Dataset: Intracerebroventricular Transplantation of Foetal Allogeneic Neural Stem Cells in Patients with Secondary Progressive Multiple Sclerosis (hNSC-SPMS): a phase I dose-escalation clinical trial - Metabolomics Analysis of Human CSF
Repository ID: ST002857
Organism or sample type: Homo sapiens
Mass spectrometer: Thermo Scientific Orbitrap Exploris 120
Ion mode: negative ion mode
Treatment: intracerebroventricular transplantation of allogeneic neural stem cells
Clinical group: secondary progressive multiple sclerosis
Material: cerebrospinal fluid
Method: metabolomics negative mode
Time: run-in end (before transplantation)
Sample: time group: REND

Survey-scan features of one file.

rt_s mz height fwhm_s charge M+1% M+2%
123 335.1353 3.4e5 1 - - -
123 120.0316 2.9e5 34 - - -
123 283.0494 2.4e5 1 - - -
123 249.8406 1.6e5 4 - - -
123 359.0108 1.6e5 2 - - -
123 265.0934 1.1e5 1 - - -
123 359.2623 9.8e4 6 - - -
123 431.2276 8.8e4 3 - - -
123 918.4823 8.1e4 2 - - -
123 219.1027 7.5e4 6 - - -
123 368.2186 7.1e4 6 - - -
123 327.1808 6.8e4 2 - - -
123 357.0137 6.7e5 3 - - -
123 352.2018 1.5e5 6 - - -
123 174.8871 1.3e5 6 - - -
123 227.0220 1.0e5 2 - - -
123 375.2571 7.7e4 6 - - -
124 305.0314 1.2e6 1 - - -
124 291.0159 1.0e6 1 - - -
124 352.0330 9.4e5 2 1 14 43
124 631.1227 9.4e5 1 - - -
124 301.0410 6.8e5 2 - - -
124 633.1196 3.9e5 1 - - -
124 390.2948 2.3e5 12 - - -
124 397.0607 2.2e5 1 - - -
124 847.6259 1.9e5 6 - - -
124 371.0656 1.7e5 2 - - -
124 329.2334 1.6e5 1 - - -
124 285.2072 1.2e5 6 - - -
124 501.1106 1.1e5 5 - - -
124 490.2811 1.0e5 2 - - -
124 98.9068 9.6e4 11 - - -
124 857.6751 8.1e4 5 - - -
124 114.9206 7.3e4 4 - - -
124 378.0533 5.8e5 2 - - -
124 247.8430 4.2e5 3 - - -
124 289.0733 4.1e5 1 - - -
124 355.0283 3.3e5 2 - - -
124 177.0557 2.6e5 2 - - -
124 271.8877 1.7e5 9 - - -
124 387.2865 1.7e5 1 - - -
124 201.9061 1.5e5 4 - - -
124 306.0309 1.4e5 1 - - -
124 377.2577 1.4e5 1 - - -
124 241.2173 1.2e5 9 - - -
124 241.1810 1.2e5 4 - - -
124 191.1078 1.1e5 2 - - -
124 211.0951 9.5e4 3 - - -
124 113.0244 8.9e4 3 - - -
124 237.1496 1.1e6 2 1 17 -
124 401.3020 1.0e6 1 1 16 8
124 229.1809 8.1e5 1 1 13 -
124 180.9568 4.7e5 11 - - -
124 473.4030 2.9e5 3 1 27 -
124 182.9549 2.3e5 11 - - -
124 593.1225 1.8e5 9 - - -
124 276.1134 1.8e5 2 - - -
124 429.0506 1.4e5 2 - - -
124 339.1815 1.1e5 3 - - -
124 527.2533 8.3e4 5 - - -
124 549.2901 7.3e4 4 - - -
124 455.2675 6.8e4 5 - - -
124 449.3122 6.8e4 2 - - -
124 670.1206 6.5e4 4 - - -
124 351.0725 1.4e6 1 - - -
124 305.0671 6.9e5 1 - - -
124 237.0440 5.6e5 1 - - -
124 341.0437 5.6e5 1 - - -
124 379.0501 4.4e5 2 1 28 -
124 871.6909 2.3e5 6 1 79 -
124 283.1915 1.7e5 2 - - -
124 821.6106 9.3e4 6 - - -
124 261.9846 9.0e4 9 - - -
124 279.1605 8.9e4 1 - - -
125 213.1496 9.7e5 1 1 11 -
125 271.1915 4.5e5 1 - - -
125 489.2777 3.5e5 2 - - -
125 256.0542 3.0e5 2 - - -
125 215.0513 2.2e5 1 - - -
125 418.3255 1.5e5 4 - - -
125 381.1954 1.4e5 2 - - -
125 447.0640 1.2e5 3 - - -
125 219.1026 1.2e5 2 - - -
125 228.9905 1.1e5 10 - - -
125 248.0800 8.9e4 8 - - -
125 503.1626 8.9e4 6 - - -
125 303.0025 8.5e4 2 - - -
125 128.0353 7.7e4 4 - - -
125 287.2228 7.2e4 4 - - -
125 183.1027 7.1e4 8 - - -
125 164.9287 6.7e4 2 - - -
125 115.0513 6.7e4 4 - - -
125 361.0632 1.2e6 2 - - -
125 301.0057 9.3e5 1 - - -
125 357.2282 2.9e5 2 - - -
125 293.1758 2.7e5 1 - - -
125 362.0622 2.6e5 1 - - -
125 302.0052 1.9e5 2 - - -
125 363.0602 1.8e5 1 - - -
125 171.8319 1.7e5 2 - - -
125 451.0223 1.5e5 1 - - -
125 282.9951 1.5e5 1 - - -
125 391.2890 1.5e5 5 - - -
125 118.9269 1.3e5 4 - - -
125 269.2122 1.3e5 11 - - -
125 112.9225 1.1e5 4 - - -
125 251.1653 9.0e4 2 - - -
125 118.9696 8.9e4 3 - - -
125 421.0297 8.0e4 2 - - -
125 587.3395 7.5e4 4 - - -
125 521.2197 6.8e4 4 - - -
125 375.0788 5.1e5 1 - - -
125 446.1704 4.8e5 4 - - -
125 245.8450 4.2e5 4 - - -
125 156.9123 3.5e5 6 - - -
125 846.6228 3.0e5 5 - - -
125 92.9280 2.7e5 5 - - -
125 307.0107 2.6e5 1 - - -
125 155.1078 2.0e5 3 - - -
125 205.0870 1.9e5 1 - - -
125 743.1390 1.9e5 2 1 61 45
125 820.6075 1.7e5 5 - - -
125 893.1558 1.5e5 1 1 55 62
125 469.2924 1.2e5 3 - - -
125 511.3587 1.2e5 3 - - -
125 422.1496 1.0e5 3 - - -
125 441.2629 7.5e4 4 - - -
125 869.6755 7.1e4 4 - - -
125 340.2035 6.9e4 1 - - -
125 497.1676 6.9e4 2 - - -
125 283.2643 6.9e5 10 1 21 -
125 157.1234 6.1e5 1 - - -
125 136.8632 5.4e5 7 - - -
125 470.2612 5.1e5 5 - - -
125 367.2618 4.9e5 5 1 20 -
125 417.3406 4.8e5 5 1 26 -
125 78.9189 4.8e5 20 - - -
125 403.2886 4.4e5 5 - - -
125 917.4789 3.4e5 1 - - -
125 392.3094 3.1e5 5 - - -
125 444.2453 2.6e5 5 - - -
125 114.9341 2.1e5 16 - - -
125 136.9669 1.5e5 11 - - -
125 403.3247 1.3e5 4 - - -
125 669.1205 1.3e5 5 - - -
125 427.1819 1.0e5 5 - - -
126 391.0737 8.6e5 1 - - -
126 671.0999 7.7e5 3 - - -
126 595.1016 7.5e5 2 - - -
126 306.2013 6.9e5 6 - - -
126 519.3907 5.1e5 2 - - -
126 445.2390 5.0e5 5 - - -
126 189.0921 4.2e5 2 - - -
126 411.1697 3.9e5 5 1 24 -
126 335.1173 3.9e5 1 - - -
126 343.1709 3.7e5 5 - - -
126 534.4095 3.5e5 4 - - -
126 673.0972 3.0e5 2 1 38 -
126 256.2363 2.4e5 10 - - -
126 366.2684 2.3e5 6 - - -
126 366.1633 2.3e5 6 - - -
126 177.0921 2.1e5 3 - - -
126 253.2172 2.0e5 7 - - -
126 917.9803 1.9e5 2 - - -
126 449.2945 1.7e5 5 - - -
126 525.2013 1.7e5 4 - - -
126 94.9251 1.6e5 5 - - -
126 419.2834 1.4e5 5 - - -
126 435.2782 8.4e4 4 - - -
126 593.3732 7.9e4 5 - - -
126 685.1514 6.5e4 1 - - -
126 134.8661 5.9e5 11 - - -
126 117.9287 5.6e5 17 - - -
127 387.0973 1.3e6 1 - - -
127 300.9816 8.2e5 2 - - -
127 150.0092 6.3e5 2 - - -
127 545.2644 6.1e5 3 - - -
127 379.2161 1.3e6 2 - - -
127 136.8631 8.6e5 2 - - -
127 126.9647 7.6e5 61 - - -
127 353.0314 7.3e5 2 - - -
127 546.2668 7.9e5 2 - - -
127 417.3221 7.0e5 11 - - -
127 383.1568 5.0e5 2 - - -
127 112.9856 1.0e6 6 - - -
128 361.0634 1.0e6 2 - - -
128 395.2440 1.4e6 1 - - -
128 195.1390 4.1e5 1 - - -
128 180.9568 3.8e5 2 - - -
128 245.8450 3.2e5 3 - - -
128 263.0597 1.2e6 1 - - -
128 167.8367 3.7e5 9 - - -
128 311.1173 2.8e5 3 - - -
128 335.1173 2.3e5 1 - - -
128 125.8995 2.1e5 1 - - -
128 744.1397 1.6e5 1 - - -
128 671.0997 1.2e6 4 1 54 42
128 352.2068 5.5e5 1 - - -
128 377.2904 3.5e5 7 - - -
128 465.0745 3.4e5 1 - - -
